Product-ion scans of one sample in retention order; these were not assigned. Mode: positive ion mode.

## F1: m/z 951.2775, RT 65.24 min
934.0205 100
932.9501 89
913.7991 49
879.4437 42
627.6833 42
857.6815 42
331.2488 39
780.8494 37
892.7968 37
757.5232 36
605.4271 34
851.3761 33
877.2079 33
333.3387 33
900.7156 28
591.6361 27
351.1873 27
603.6631 26

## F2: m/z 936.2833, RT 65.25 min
918.9230 100
918.0164 93
306.0399 44
635.4586 32
634.7122 26
900.9730 23
920.5719 23
876.5923 23
607.5693 22
683.4498 20
906.3932 20
837.8705 20
788.8022 18
674.8401 18
303.8646 18
824.7919 17
606.6863 17
879.9325 16

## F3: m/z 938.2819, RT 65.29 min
920.7585 100
305.8992 90
919.7430 87
878.6445 38
639.5677 33
877.7963 30
901.8004 27
921.5913 24
640.5083 23
306.9717 22
656.5696 18
820.8551 16
835.7603 15
653.5206 14
902.7236 8
636.7292 8
879.5677 7
677.6018 7

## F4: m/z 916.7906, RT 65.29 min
184.0721 100
733.6045 15
146.9808 11
839.4944 9
100.1116 8
615.4915 7
183.1379 6
661.4766 5
601.5123 4
872.2249 4
95.0856 4
604.4451 4
659.4557 4

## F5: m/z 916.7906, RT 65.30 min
615.5392 100
871.7097 69
589.5103 52
881.8765 39
899.7759 38
591.5828 37
617.5577 36
898.8628 32
575.5326 31
857.7168 24
853.8679 24
551.5740 18
603.6669 12
619.5623 11
470.3908 10
469.4099 10
601.5983 9
616.5359 8

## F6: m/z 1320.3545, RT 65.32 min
1303.4835 100
837.7833 61
1117.4843 36
628.6191 34
1133.5160 34
959.0029 32
1278.3838 31
607.0100 30
1118.8188 28
1015.0542 27
1183.1324 27
1109.3967 26
635.5261 26
710.6792 25
943.9006 23
1150.9318 23
634.4601 23
598.7434 22

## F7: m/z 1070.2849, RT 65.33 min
237.0800 100
238.0097 30
311.0588 19
1053.0967 16
355.1660 16
371.0994 15
681.3497 13
682.3392 13
786.6433 12
430.0972 9
504.2600 9
1013.2900 8
341.0212 8
429.1845 8
281.0769 8
282.0650 8
446.2273 8
459.1517 7

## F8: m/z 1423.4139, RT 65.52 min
1361.6627 100
1392.3223 84
1167.0621 78
595.3685 72
855.6180 69
1405.5828 63
847.4186 57
874.5808 44
1403.2670 42
1318.4248 36
846.5593 36
876.6528 34
822.5804 32
835.4399 29
965.8369 28
597.6924 27
999.4790 27
1391.1622 27

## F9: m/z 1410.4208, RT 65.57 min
527.4491 100
1392.3191 55
1354.7372 39
1346.7874 25
769.7400 9

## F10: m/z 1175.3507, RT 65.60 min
237.0779 100
238.0784 22
239.0745 12
223.0627 6
311.0969 6

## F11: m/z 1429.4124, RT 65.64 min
853.5625 100
1413.3536 95
1155.0977 81
1174.3440 71
577.4777 64
1411.4215 53
552.5439 52
851.4796 46
940.1201 41
852.2990 38

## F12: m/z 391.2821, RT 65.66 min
279.1797 100
149.0004 99
113.0991 31
260.9828 20
167.0158 19
71.0994 12
373.3339 11

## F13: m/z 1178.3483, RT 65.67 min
237.0777 100
238.0784 33
239.0743 28
223.0627 8
311.0968 6
163.0594 6
240.0747 5

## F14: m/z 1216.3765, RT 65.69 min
1199.1204 100
903.5356 44
811.5979 35
837.8379 27
1005.7313 24
1116.9667 24
670.5690 23
557.7635 22
631.3257 22
1106.2368 20
1200.0276 18
1189.9994 16
767.6636 16
634.1290 14
954.5658 13
1136.2126 12
314.3272 11
956.2096 10

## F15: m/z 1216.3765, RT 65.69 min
1168.1141 100
1103.5348 94
807.6594 94
1129.1102 84
830.0078 75
926.0448 65
797.5608 65
1198.2341 62
1158.0686 59
795.6019 58
581.0807 55
1010.1163 52
1134.9843 52
915.9287 52
787.7335 51
638.5488 49
1067.3075 48
1199.2556 45

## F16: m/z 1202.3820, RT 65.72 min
1126.5685 100
1185.2411 25
1186.2612 18
1158.7469 16
1145.2338 14
1144.1688 14
1124.9899 12
1168.2389 11
1116.8949 11
1015.0155 10
954.2878 10
835.8431 10
1127.8063 10
853.9078 9
947.5927 9
1143.2749 9
795.8234 8
837.8508 8

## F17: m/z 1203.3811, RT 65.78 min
1187.2145 100
1145.9164 59
1188.1708 47
1026.4601 28
949.7872 23
837.7883 19
729.8592 19
769.8083 19
796.7129 17
1128.5719 16
849.8247 15
595.6937 15
910.3339 15
569.5983 14
1016.7489 14
563.6749 14
940.9611 14
545.6577 14

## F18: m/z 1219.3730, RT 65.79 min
1202.0554 100
619.2216 45
808.6405 42
1201.0391 39
850.7375 34
1186.4199 32
1158.1949 28
965.8728 28
1176.9637 28
997.0569 28
1159.8109 27
1132.2954 27
999.8002 26
944.0438 25
911.8250 25
1171.9595 23
942.0183 23
694.7639 22

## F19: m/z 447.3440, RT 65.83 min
289.0733 100
141.0715 68
307.1807 34
99.1000 17
148.9699 6

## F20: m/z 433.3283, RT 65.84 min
289.0783 100
275.0922 99
141.0369 73
127.0373 66
320.8974 59
322.8639 46
85.0718 35
293.1267 31
307.1238 31
415.3124 24
148.9319 22
99.0659 16
416.2339 9
210.9344 8
318.8900 7

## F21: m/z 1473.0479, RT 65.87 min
874.5751 100
873.6410 94
599.5936 39
600.6549 28
897.6572 6
873.0049 6
856.6971 5
855.7057 5

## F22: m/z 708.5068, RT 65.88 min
495.2632 100
551.3249 35
439.2007 24
184.0721 14
607.3875 6

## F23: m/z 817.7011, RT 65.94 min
184.0421 100
185.0337 18
799.7939 18
798.8263 9
186.0517 5

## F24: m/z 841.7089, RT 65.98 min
781.7443 100
184.0320 57
656.6476 45
823.8511 29
782.7225 27
780.6859 14
824.7906 11
756.6548 11
655.6534 5
822.9683 5
794.6697 5
657.6926 5
678.7450 5

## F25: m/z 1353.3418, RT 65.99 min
1308.4524 100
1262.3307 93
1295.5459 57
1213.2852 49
1336.2460 43
1324.7615 39
1057.9744 38
1296.5587 37
534.4574 32
735.5590 31
1069.9105 29
1280.0785 22
1208.2826 21
1170.1730 20
1157.9072 20
770.7037 18
747.7708 18
1052.9469 17

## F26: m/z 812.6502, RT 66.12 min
627.6287 100
795.7148 29
753.6414 21
184.0784 14
752.6738 10
794.8467 9
629.6299 5
207.9594 5
197.0903 5
725.6951 4

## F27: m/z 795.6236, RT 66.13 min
197.0730 100
777.7455 44
763.7042 43
599.6093 25
713.6033 18
764.7717 14
645.5421 12
654.6760 12
611.6184 11
585.6168 11
543.5190 10
671.5261 9
237.1821 9
685.7103 9
597.7366 8
699.6165 8
739.6725 7
603.5399 7

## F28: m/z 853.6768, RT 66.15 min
184.0722 100
185.0760 11
712.6257 10
164.0078 8
162.9553 6
690.6479 6
670.6047 5
120.9658 5
794.5753 4

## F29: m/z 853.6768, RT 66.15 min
794.6814 100
712.7156 85
810.6936 25
835.8766 12
184.0811 11
711.8950 9
793.6160 7
809.7716 5
670.7572 4
836.8228 4
795.6655 4

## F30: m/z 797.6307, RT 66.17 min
797.6309 100
197.0796 88
184.0721 67
198.0828 28
196.0718 8
264.2672 5
95.0852 4
109.1009 4

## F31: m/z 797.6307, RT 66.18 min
197.0654 100
738.7120 43
198.0640 39
656.6626 33
765.7300 32
184.0522 26
600.6676 22
779.7855 20
715.6624 18
764.6906 17
737.6455 16
614.7744 15
714.6790 15
766.7290 13
599.6710 12
646.5907 10
647.6049 10
601.6450 10

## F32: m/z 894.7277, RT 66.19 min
876.9178 100
836.7277 68
709.7113 53
835.7059 46
809.8107 46
637.5978 45
592.5409 41
875.8798 39
612.5690 38
611.5859 37
638.6333 34
613.5859 34
551.5955 33
183.9176 33
577.6408 31
593.5761 31
877.8853 27
753.8521 24

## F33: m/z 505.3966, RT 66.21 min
487.4488 100
282.9885 44
281.1219 31
417.0539 24
488.3975 21
281.9869 16
460.3859 15
445.3643 15
263.2625 12
459.4117 10
342.9939 10
496.6855 9
473.4469 8
447.3325 7
477.3682 7
448.4861 6
424.2839 6
223.0039 5

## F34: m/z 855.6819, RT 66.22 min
796.6403 100
837.8264 59
714.7142 50
797.6827 49
599.5555 18
838.7590 14
795.6978 12
770.7126 11
836.8629 11
670.6593 11
812.8654 7
819.9246 7
823.6254 6
573.4999 5
713.7288 5
820.8478 5
183.9960 5
769.6035 5

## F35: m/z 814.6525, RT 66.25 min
184.0452 100
629.6588 27
796.7993 21
797.7565 20
185.0262 13
795.8439 9
575.6385 6
599.6122 6
673.8029 5
573.5900 5
517.5726 5

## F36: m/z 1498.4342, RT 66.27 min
897.6011 100
1498.4449 45
873.6564 25
899.6040 22
601.9515 18
875.8165 17
924.3976 14
902.1898 11
853.7424 11
879.6365 9
625.5978 8
1242.0358 8
877.5479 7
871.6729 7
880.9010 7
1123.1694 7
895.8013 6
1480.4994 6

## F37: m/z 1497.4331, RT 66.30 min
897.5481 100
898.7001 69
879.5934 36
895.6917 32
896.6429 25
874.6713 19
880.7576 17
899.6200 15
877.8623 13
1291.4929 12
1391.2994 11
623.6015 10
600.5994 10
624.3811 9
597.1494 8
1437.2518 7
930.1716 7
1219.1030 7

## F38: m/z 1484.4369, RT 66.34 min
1466.6489 100
1196.2422 87
1104.9758 51
1393.4288 50
1425.2218 50
1421.4805 28
1174.1567 26
1322.2567 25
325.0316 25
340.9829 23
875.6252 22
599.6034 22
830.7019 22
876.6432 20
1450.3131 19
1113.3981 17
1354.4664 16
880.8745 16

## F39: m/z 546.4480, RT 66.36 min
447.3660 100
529.5221 51
528.5237 32
527.5858 9
483.2975 7

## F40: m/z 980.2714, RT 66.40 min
359.0264 100
299.0601 88
355.0680 85
149.0440 78
221.0829 76
281.0495 75
341.0162 54
225.0416 54
415.0342 46
239.0934 38
285.0080 31
429.0862 21
344.9744 19
167.0544 16
400.9823 11
147.0649 6
475.0041 6
266.9986 6

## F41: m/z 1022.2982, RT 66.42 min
1005.9799 100
720.4659 86
936.0800 62
694.4948 58
1014.9813 57
767.0559 46
1004.9005 43
636.0165 42
779.6318 41
320.1735 40
693.6946 40
966.2457 37
924.2172 37
628.4684 35
595.6258 34
642.7396 32
495.3665 31
348.2699 31

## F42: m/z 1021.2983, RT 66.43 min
1003.6093 100
719.6311 95
907.8257 28
598.4563 28
691.5922 27
673.6503 26
992.3145 25
641.6509 25
693.6375 24
975.6913 20
984.9906 19
946.2443 19
972.0614 18
735.8472 18
1002.5393 17
459.3889 16
855.9506 16
689.5634 16

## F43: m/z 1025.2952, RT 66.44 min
1007.9393 100
1007.0024 59
837.8600 45
966.7346 34
778.7268 26
940.7343 26
1008.8143 26
989.1143 24
832.7235 24
839.9495 23
964.8774 22
637.3411 21
990.0182 20
962.9342 18
926.0864 17
683.5165 17
994.0571 17
478.5222 15

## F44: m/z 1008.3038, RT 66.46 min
990.1238 100
991.1721 39
503.3317 34
949.0601 29
429.1342 27
963.3141 26
701.4792 24
950.0664 23
929.7615 20
976.8175 19
975.9443 19
752.6204 18
831.9885 17
973.8171 17
922.9359 16
856.7041 15
950.9307 14
972.2075 14

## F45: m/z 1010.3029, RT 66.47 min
992.0500 100
993.0712 46
965.0088 32
758.4851 20
936.0907 20
950.8972 17
949.0461 17
949.9833 15
803.8793 14
402.4228 13
863.8901 13
963.9364 13
355.2718 12
280.9219 12
864.6986 12
429.1399 11
977.9907 11
974.8094 11

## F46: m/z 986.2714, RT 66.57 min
431.1261 100
283.0050 76
432.0970 75
507.0987 75
433.0863 75
506.1375 63
505.1139 54
281.0189 51
357.0609 45
284.0237 42
430.1235 40
343.0139 39
282.0067 37
969.2637 35
358.0523 31
284.9973 31
508.1364 29
434.0977 26

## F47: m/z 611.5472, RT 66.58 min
356.0683 100
355.0674 76
285.2197 32
221.0834 31
149.0438 28
285.0087 27
357.0647 20
299.0595 18
281.0492 16
286.0085 16
300.0619 14
222.0834 13
239.0933 11
267.2100 10
283.2601 9
401.9839 9
416.0340 8
282.0509 8

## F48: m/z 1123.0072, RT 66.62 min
1105.0558 100
1106.0331 35
546.4122 28
1104.2848 20
1063.1355 18
1065.1133 17
545.4010 17
1064.1185 13
1079.0259 10
697.7042 9
1035.0762 9
1060.1659 9
1077.2081 7
838.7400 7
998.8953 7
961.7639 7
1066.0460 7
1087.1693 7

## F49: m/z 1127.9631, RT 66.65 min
1110.0667 100
1067.9219 49
1110.9980 22
1109.3688 17
429.2288 14
355.2891 13
1083.1777 13
503.2087 12
995.8763 12
837.8595 11
1053.9996 10
1052.0673 10
941.8451 9
1011.3506 8
1042.8284 8
924.0428 8
606.6923 8
985.4653 8

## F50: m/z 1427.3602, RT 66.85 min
851.7095 100
577.7174 59
1400.6807 10
1412.0916 10
1368.0938 8
498.9348 8
849.4894 8
821.5746 6
966.2858 5
1170.4150 5
720.7671 5
877.9070 5
852.3944 5

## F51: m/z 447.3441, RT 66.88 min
289.0832 100
141.0709 58
307.1419 28
85.1084 14
99.0451 12
148.9327 6

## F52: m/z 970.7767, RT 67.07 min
953.8600 100
650.5660 43
651.5826 39
649.6193 28
623.5752 16
953.0989 15
624.5684 15
648.5892 14
625.5627 12
622.6210 10
673.5637 10
672.6040 9
907.8424 7
621.5822 5
952.0564 5
925.8651 5
935.9117 5
938.9128 4

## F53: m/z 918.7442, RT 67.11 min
901.8436 100
599.5858 22
621.5835 19
597.5634 17
571.5450 15
649.5359 11
573.5571 11
623.5992 10
883.8851 8
572.5469 8
619.5800 7
647.5848 5
601.7054 5
625.6937 5
617.5984 4
595.5677 4

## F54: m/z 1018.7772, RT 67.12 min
673.5990 100
697.5885 99
1001.8722 73
671.5989 23
699.6001 15
387.3120 13
675.6856 6
385.2755 4

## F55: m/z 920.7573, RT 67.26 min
903.7843 100
601.5579 42
600.5569 40
599.5909 26
623.5576 16
622.5590 14
598.5674 11
885.8291 7
624.5432 5
625.5935 5
621.6317 4
597.5601 4

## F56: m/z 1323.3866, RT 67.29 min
237.0775 100
238.0783 22
1298.6191 13
223.0624 9
1244.0540 9
398.4203 8
732.4885 7
1285.0227 7
640.8812 7
211.9348 7
330.3699 7
550.2937 6
358.1060 6
557.3275 6
511.3607 6
410.3343 6
733.1230 6
556.4016 6

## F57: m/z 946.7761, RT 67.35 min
929.8408 100
619.6154 21
649.6084 18
651.5779 16
599.5790 16
650.6161 13
598.6375 12
648.5496 10
600.6296 7
911.9558 7
601.5508 7
901.7990 6
624.5257 6
597.6309 5
647.6498 5
603.6497 5
625.5653 5
617.5268 5

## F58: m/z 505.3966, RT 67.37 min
487.4991 100
283.1190 39
281.1877 26
488.5515 26
460.4363 22
417.1733 21
497.1140 15
445.4574 15
431.4443 11
221.1747 9
414.9238 8
469.5064 8
415.8741 8
282.1981 7
461.4135 7
284.1135 6
489.1656 6
195.2002 6

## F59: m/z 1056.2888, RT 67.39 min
221.0829 100
355.0676 93
149.0439 89
299.0600 84
281.0497 72
359.0275 64
225.0415 62
356.0678 51
341.0150 48
285.0080 46
357.0654 45
239.0934 43
415.0352 24
360.0277 22
300.0600 21
361.0229 20
222.0834 20
282.0509 19

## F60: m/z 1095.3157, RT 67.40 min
1078.2164 100
1079.1040 71
1038.3611 25
1065.0441 23
1009.0973 18
996.1207 17
980.9750 17
625.5679 14
883.8566 14
594.5916 14
1061.1666 14
1060.2990 13
1035.2001 12
1079.9503 12
756.0146 11
1034.1292 11
1008.1573 10
982.2003 10

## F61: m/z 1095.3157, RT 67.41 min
1078.0186 100
1077.1478 53
1035.9285 24
1052.9769 19
1038.1534 17
895.8400 16
1051.1936 16
838.7035 16
974.8837 13
993.8619 13
1007.4095 12
985.9080 11
722.6366 11
1065.0043 10
993.2115 10
923.1458 9
513.1132 9
1033.0012 9

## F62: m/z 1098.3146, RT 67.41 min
1080.2054 100
1080.9421 45
1036.0286 40
1038.1326 29
998.0586 27
814.1448 23
1039.3047 23
923.9442 21
465.6685 19
1063.8903 19
1056.1440 19
883.0247 17
966.1084 16
868.0165 15
493.4409 15
974.1129 14
355.1024 13
953.1079 13

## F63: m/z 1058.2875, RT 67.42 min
149.0439 100
221.0826 64
225.0411 57
281.0488 52
299.0600 51
285.0072 43
239.0934 39
357.0645 33
283.0472 31
300.0601 30
301.0554 30
361.0245 28
222.0851 28
223.0792 26
359.0260 25
227.0380 24
167.0547 22
356.0693 22

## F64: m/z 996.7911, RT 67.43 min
979.8911 100
651.6124 78
650.6106 76
649.6138 36
648.6948 20
699.6179 16
698.6260 12
652.5410 8
979.0350 8
647.6133 5
675.7028 5
961.9724 4
337.2789 4

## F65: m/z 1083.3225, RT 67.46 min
1067.1497 100
1066.1396 97
1052.0387 66
811.2963 64
990.6761 54
508.4037 49
837.8617 49
1028.7488 44
1024.1749 42
867.2461 41
356.9309 37
355.2537 37
942.6609 29
551.6619 29
628.5408 28
623.4529 28
1036.3262 27
998.2212 25

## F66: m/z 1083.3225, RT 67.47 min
1065.1738 100
1066.0691 54
1047.0774 25
1051.1057 16
1024.7683 14
356.1194 13
506.5245 13
1023.1837 11
415.0798 8
1037.8990 8
688.8482 8
894.0048 8
1025.5449 7
831.7496 7
951.9895 7
1007.1013 7
793.1697 7
1019.1309 7

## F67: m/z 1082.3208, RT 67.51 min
1064.0247 100
1065.1382 50
355.0698 31
1022.0421 23
1025.0106 23
993.9828 20
506.4272 19
1046.9902 16
1046.0563 14
577.2383 14
341.2618 13
1038.0634 12
1023.1372 12
1035.0177 12
979.7567 11
789.8014 10
899.1145 10
976.2817 10

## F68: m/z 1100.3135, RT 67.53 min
1082.2072 100
1047.8204 81
1040.2899 55
838.6224 54
883.7485 48
906.8367 37
1073.8092 32
963.7534 31
655.7642 30
1083.0409 28
965.1169 27
868.9880 26
853.6587 23
729.4146 21
1002.0826 19
816.6075 19
837.3463 19
1037.1277 18

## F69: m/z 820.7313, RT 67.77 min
549.4760 100
548.4722 90
184.0722 58
522.4565 34
95.0852 33
523.4604 33
521.4467 32
575.4912 28
520.4407 24
547.4689 23
109.1007 23
574.4874 22
237.2198 20
121.1006 19
135.1161 18
123.1162 16
603.5209 16
577.5063 15

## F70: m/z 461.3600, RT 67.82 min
289.1376 100
303.1262 71
141.0884 65
155.1184 51
307.1441 47
321.2360 30
99.1119 28
443.3463 20
148.9560 11
405.3615 5

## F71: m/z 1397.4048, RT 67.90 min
1348.4738 100
1268.3521 21
1228.3280 13
1337.4691 10
682.9126 8
607.1044 8
794.8247 7
594.5323 6
1369.0914 6
1253.1631 6
1251.4170 6
1317.6235 6
1361.4232 6
1327.1147 6
1349.2517 5
825.0586 4

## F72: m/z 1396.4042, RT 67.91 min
1347.3619 100
1338.5800 26
1200.1417 18
1346.4304 13
1022.0406 11
1378.2667 11
1347.9832 9
1156.1615 9
821.4215 9
1352.9115 8
996.1516 8
789.8376 8
1056.0314 7
959.7837 7
1125.5127 7
1180.2277 6
1223.4857 5
1206.3640 5

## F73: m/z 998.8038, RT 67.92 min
981.9143 100
651.6257 49
650.6071 34
652.6327 26
671.6937 17
649.6676 15
653.7114 15
701.6702 15
981.0648 13
700.7198 11
980.1559 5
699.6748 4
717.6415 4

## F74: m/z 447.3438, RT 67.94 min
289.0860 100
141.0558 71
307.1633 33
99.0883 14
148.9787 6

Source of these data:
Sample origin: Mus musculus
Mass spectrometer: LTQ Orbitrap Velos Pro
Time: 7 days
Method: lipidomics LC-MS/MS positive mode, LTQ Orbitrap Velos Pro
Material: lung
Dataset: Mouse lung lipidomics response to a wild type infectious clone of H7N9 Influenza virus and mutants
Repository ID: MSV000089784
